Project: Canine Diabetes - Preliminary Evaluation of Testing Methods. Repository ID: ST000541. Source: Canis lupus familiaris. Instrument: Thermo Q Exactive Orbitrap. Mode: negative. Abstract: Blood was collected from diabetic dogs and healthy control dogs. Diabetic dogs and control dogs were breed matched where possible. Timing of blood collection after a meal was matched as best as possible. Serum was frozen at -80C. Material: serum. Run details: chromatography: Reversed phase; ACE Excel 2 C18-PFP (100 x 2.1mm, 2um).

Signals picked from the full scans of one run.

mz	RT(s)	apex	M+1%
253.0344	59	1.3e5	-
88.8992	59	8.3e4	-
157.8719	59	6.8e4	-
196.0284	59	3.5e5	5
98.9488	59	2.5e5	-
176.9935	59	1.5e5	-
89.0749	59	1.0e5	-
155.8742	59	9.3e4	-
145.0619	59	9.2e4	-
124.0074	59	2.5e5	-
280.1037	59	2.4e5	13
188.0675	59	1.5e5	-
370.0990	59	1.0e5	-
100.9458	59	8.8e4	-
155.0020	59	8.7e4	-
187.0224	60	3.5e5	8
231.0121	60	2.0e5	-
126.9050	60	6.9e4	-
248.9927	60	9.3e4	-
217.0161	60	8.8e4	-
157.0118	60	7.9e4	-
185.8452	60	1.0e5	-
139.0149	60	7.5e4	-
183.8482	60	1.5e5	-
318.9919	60	1.1e5	-
180.8792	60	8.5e4	-
220.8141	60	7.8e4	-
218.8170	60	7.3e4	-
201.0264	61	3.7e5	6
158.0206	61	2.8e5	4
115.0149	61	2.2e5	-
291.0217	61	2.2e5	-
210.0884	61	7.4e4	-
118.0509	61	3.9e5	-
135.9709	61	1.5e5	-
157.0618	61	8.3e4	-
256.9907	61	4.1e5	-
190.0720	62	3.8e5	12
146.9386	62	1.8e5	-
197.8079	62	3.5e5	-
195.8109	62	2.7e5	-
199.8050	62	1.6e5	-
164.9473	62	1.5e5	-
243.0274	62	7.7e4	-
255.8221	62	7.2e4	-
178.9775	62	6.7e4	-
253.0565	62	9.0e4	-
190.9284	62	2.8e5	-
256.0073	62	8.6e4	-
126.0197	63	4.5e5	6
234.0255	63	1.5e5	-
212.0175	63	6.9e4	-
84.9903	63	1.6e5	-
180.8996	63	7.4e4	-
187.1088	63	1.3e5	-
100.9878	63	1.1e5	-
115.0037	63	3.8e5	4
298.9168	63	1.9e5	-
244.9914	63	1.7e5	-
198.9363	63	1.3e5	-
128.0102	64	7.0e4	-
152.9960	64	2.4e5	5
214.0331	64	7.3e4	-
233.0108	64	7.0e4	-
293.0813	65	1.2e5	17
154.0622	65	7.8e4	-
307.9289	65	6.8e4	-
139.0513	65	2.4e5	9
178.8841	65	1.2e5	-
264.9654	65	1.2e5	-
286.0680	65	1.1e5	-
236.9686	65	1.9e5	-
247.0934	65	1.6e5	-
100.9878	65	1.3e5	-
275.9814	65	8.3e4	-
351.0561	65	8.0e4	-
188.0928	65	7.8e4	-
164.8360	66	4.3e5	-
218.9458	66	3.9e5	-
215.0155	66	3.8e5	-
225.0444	66	2.8e5	10
172.9405	66	2.0e5	-
263.0518	66	8.2e4	-
154.9188	66	8.1e4	-
79.9566	66	7.9e4	-
89.0750	66	7.3e4	-
349.1196	66	7.0e4	-
191.0197	66	6.3e5	8
114.0196	66	3.8e5	4
246.0294	66	3.5e5	7
146.9611	66	2.5e5	-
242.9433	66	1.6e5	-
217.0123	66	1.4e5	-
97.0039	66	1.3e5	-
273.0745	66	1.2e5	-
222.0076	66	1.1e5	-
192.9788	66	1.1e5	-
152.9785	66	1.1e5	-
251.9731	66	1.0e5	-
125.9907	66	9.5e4	-
226.9179	66	8.5e4	-
314.0171	66	8.0e4	-
199.0191	66	7.6e4	-
262.0017	66	3.7e5	-
83.0134	66	2.9e5	-
217.0294	66	2.6e5	5
184.0590	66	1.3e5	-
420.1933	66	1.3e5	20
170.8708	66	1.0e5	-
240.9277	66	9.8e4	-
131.9986	66	7.7e4	-
160.0615	66	5.1e5	7
175.0247	66	4.7e5	9
118.0145	66	1.5e5	-
204.9796	66	1.3e5	-
96.0088	66	1.3e5	-
176.0563	66	9.1e4	-
132.9951	66	3.0e5	-
148.9545	66	2.9e5	-
100.9879	66	1.6e5	-
270.0097	66	1.1e5	-
259.9862	66	9.0e4	-
168.9812	66	8.9e4	-
208.9170	66	7.7e4	-
180.9733	67	1.9e5	-
172.0615	67	6.8e4	-
151.0070	67	3.8e5	-
181.0175	67	9.5e4	-
158.8466	67	1.0e5	-
299.0984	67	7.9e4	-
250.9863	67	3.8e5	10
239.0771	67	1.5e5	-
114.0560	67	1.2e5	-
275.0383	67	1.0e5	-
193.0175	68	2.1e5	-
293.0487	68	1.5e5	-
163.0611	68	1.4e5	-
328.9637	68	6.8e4	-
233.0276	68	2.9e5	-
176.9935	68	2.7e5	-
247.0628	68	2.6e5	6
248.9927	68	2.6e5	10
261.0591	68	1.8e5	-
248.9603	68	1.1e5	-
238.9838	68	9.6e4	-
231.0121	68	4.9e5	9
255.0096	68	1.2e5	-
226.9783	68	1.1e5	-
174.0770	68	9.2e4	-
178.9906	68	7.5e4	-
103.0035	68	4.8e5	5
145.0618	68	3.3e5	4
292.9826	68	9.6e4	-
246.0665	68	7.1e4	-
336.9721	68	6.8e4	-
115.0400	68	2.6e5	-
215.1035	68	1.9e5	7
189.0041	68	1.4e5	-
130.0509	69	1.4e5	-
203.0673	69	1.6e5	-
418.9028	69	1.5e5	-
111.0199	69	1.2e5	-
198.9362	69	9.5e4	-
237.0492	69	8.4e4	-
155.0098	69	2.7e5	4
217.0523	70	1.6e5	-
231.0486	70	9.2e4	-
178.0178	70	7.4e4	-
236.0596	70	1.1e5	-
235.0390	70	5.3e5	12
161.0091	70	1.9e5	-
146.0458	71	2.5e5	-
74.0241	71	1.2e5	-
278.1242	71	5.0e5	-
148.9799	71	2.4e5	-
98.9555	71	1.8e5	-
368.1196	71	1.5e5	-
188.0928	71	1.4e5	-
91.0306	71	6.9e4	-
88.9352	71	3.8e5	-
189.0464	71	1.1e5	-
144.0302	71	1.1e5	-
93.0076	71	1.0e5	-
270.9439	71	8.9e4	-
228.0488	71	7.6e4	-
217.0120	71	7.5e4	-
89.1116	71	4.8e5	-
375.0219	71	9.8e4	-
313.0514	71	7.8e4	-
88.9372	71	3.0e5	-
89.1131	71	2.7e5	-
269.0253	71	1.6e5	-
208.9830	71	1.1e5	-
208.9534	71	9.2e4	-
210.0438	71	8.7e4	-
203.0426	71	8.1e4	-
208.9736	72	3.9e5	-
117.0556	72	6.7e4	-
92.0249	72	8.6e4	-
306.9614	72	2.0e5	-
224.9991	72	1.2e5	-
247.0306	72	6.9e4	-
262.9719	72	4.1e5	-
168.0414	72	1.1e5	-
268.9778	72	9.4e4	-
246.0053	72	9.3e4	-
253.0937	72	3.0e5	-
220.9757	72	1.8e5	-
258.0956	72	1.6e5	-
144.0302	72	1.5e5	-
330.9956	72	1.4e5	-
231.0314	72	9.1e4	-
188.9490	73	2.7e5	-
306.9980	73	2.6e5	-
92.0066	73	2.1e5	-
84.0086	73	1.6e5	-
126.9980	73	1.3e5	-
313.0038	73	1.1e5	-
129.0166	73	5.4e5	-
232.9749	73	4.4e5	-
125.0011	73	3.3e5	-
244.9912	73	3.1e5	-
203.1036	73	3.0e5	-
173.0929	73	2.8e5	-
267.0720	73	1.2e5	-
228.9964	73	1.1e5	-
134.8653	73	1.1e5	-
71.0132	73	4.8e5	-
264.9655	73	3.1e5	-
203.0140	73	3.1e5	-
243.0595	73	2.7e5	-
221.0120	73	2.6e5	-
115.0206	73	1.9e5	-
323.0068	73	1.2e5	-
305.0301	73	1.1e5	-
295.1409	73	1.1e5	-
243.0232	73	1.1e5	-
254.0339	73	1.0e5	-
208.0727	73	9.5e4	-
117.0193	73	6.2e5	-
307.0344	73	4.8e5	-
251.0772	73	3.0e5	-
167.0227	73	2.1e5	-
115.0036	73	1.8e5	-
128.0353	73	1.6e5	-
148.0073	73	1.3e5	-
199.0334	73	1.0e5	-
314.1009	73	9.6e4	-
82.9536	73	8.3e4	-
116.0716	73	6.3e5	-
96.9692	73	6.1e5	-
188.0927	73	4.6e5	-
210.0882	73	3.4e5	-
232.9390	73	2.7e5	-
178.9940	73	2.4e5	-
217.0827	73	2.4e5	-
163.0611	73	2.2e5	-
100.9877	73	2.0e5	-
98.0244	73	1.6e5	-
278.9806	73	1.6e5	-
202.9779	73	1.1e5	-
390.1380	73	1.1e5	-
188.0559	73	1.1e5	-
189.0044	73	1.1e5	-
245.0273	73	9.0e4	-
350.9516	73	8.8e4	-
346.1119	73	8.6e4	-
368.1195	74	4.2e5	-
192.0335	74	2.9e5	-
147.0298	74	2.6e5	-
264.0117	74	1.3e5	-
234.1344	74	9.6e4	-
178.9203	74	9.2e4	-
324.0932	74	1.3e5	-
173.0090	74	1.3e5	-
145.0142	74	4.6e5	-
162.8391	75	6.2e5	-
218.9820	75	5.0e5	6
130.0146	75	1.8e5	-
247.0568	75	1.3e5	-
299.0856	75	1.3e5	10
178.8840	75	1.1e5	-
165.0227	75	9.5e4	-
89.0768	75	7.4e4	-
88.9009	75	6.7e4	-
222.9356	76	1.3e5	-
285.0378	76	9.0e4	-
169.0617	76	7.3e4	-
148.0251	76	1.1e5	-
112.0039	76	7.0e4	-
197.8079	76	2.5e5	-
299.0495	76	2.2e5	11
133.0507	76	1.5e5	-
245.0306	76	1.2e5	-
129.0191	76	9.0e4	-
195.8109	77	2.1e5	-
100.9878	77	1.2e5	-
175.0245	77	9.3e4	-
317.0299	77	8.6e4	-
146.0282	77	8.4e4	-
199.8049	77	1.3e5	-
88.0037	77	3.1e5	-
255.8221	78	9.4e4	-
257.8190	78	9.4e4	-
92.9277	78	8.7e4	-
246.0416	78	8.9e4	-
71.0132	79	1.8e5	-
221.0301	79	2.7e5	10
351.0567	79	3.7e5	16
89.0751	79	1.2e5	-
146.0459	79	2.2e5	-
311.0254	79	7.3e4	-
164.8360	79	2.0e5	-
88.8990	79	1.0e5	-
180.0337	80	9.8e4	-
291.0833	81	4.9e5	13
245.0777	81	3.5e5	9
335.0733	81	1.9e5	-
144.0302	81	1.9e5	-
173.0202	81	1.4e5	-
281.0543	81	2.1e5	14
100.9879	81	1.3e5	-
104.9536	83	7.9e4	-
89.0097	83	2.3e5	-
278.0013	83	1.5e5	-
216.0310	83	3.0e5	-
100.9878	83	1.3e5	-
164.0387	83	1.5e5	-
236.0596	84	8.1e4	-
133.0507	85	3.4e5	7
341.0284	85	1.8e5	-
100.9879	85	1.5e5	-
305.0627	85	6.7e4	-
174.0407	85	3.5e5	7
311.0496	85	2.3e5	-
153.0304	85	1.5e5	-
355.0394	85	1.3e5	-
223.0757	86	1.3e5	-
117.0557	86	8.7e4	-
100.9878	86	1.3e5	-
204.0876	87	3.4e5	11
195.8109	87	1.4e5	-
197.8079	87	1.7e5	-
257.8190	87	1.1e5	-
199.8050	87	7.8e4	-
92.0066	88	1.9e5	-
180.8997	89	6.7e4	-
190.9284	89	2.7e5	-
210.0440	89	1.2e5	-
255.8220	89	1.1e5	-
236.0597	90	7.4e4	-
298.9167	90	2.8e5	-
84.9903	90	1.7e5	-
156.9753	91	6.6e5	-
208.9169	91	6.8e4	-
146.9386	91	2.0e5	-
135.0122	91	1.4e5	-
102.9566	92	2.1e5	-
242.9433	92	1.6e5	-
152.9784	92	1.1e5	-
178.9775	92	6.9e4	-
191.0197	92	1.2e5	-
301.0677	92	3.2e5	-
164.9272	93	2.2e5	-
346.0889	93	3.9e5	15
591.1901	93	2.0e5	25
180.9733	93	1.8e5	-
340.0758	93	1.8e5	12
386.0816	93	3.1e5	13
416.0614	93	1.1e5	11
391.0625	93	3.9e5	19
300.0835	93	2.1e5	14
390.0788	93	2.1e5	-
100.9878	93	2.1e5	-
408.0891	93	2.0e5	19
430.0712	93	1.9e5	20
316.0788	93	1.3e5	15
347.0728	93	1.2e5	-
581.1614	93	6.9e4	-
334.0891	93	1.6e5	-
406.1464	93	8.6e4	13
335.0836	93	8.0e4	-
248.0773	93	7.8e4	-
158.9785	93	7.0e4	-
202.0720	94	1.1e5	-
88.8992	94	9.5e4	-
238.0487	94	8.8e4	-
139.0513	94	4.0e5	9
167.0461	94	1.8e5	-
123.0564	95	2.6e5	4
88.9665	95	1.8e5	-
278.0546	95	1.4e5	-
121.0406	95	8.1e4	-
361.0525	95	7.4e4	-
89.0769	95	6.8e4	-
89.0749	95	8.2e4	-
173.0567	95	8.0e4	-
166.9243	95	7.4e4	-
402.1150	95	7.0e4	12
144.0778	95	1.9e5	5
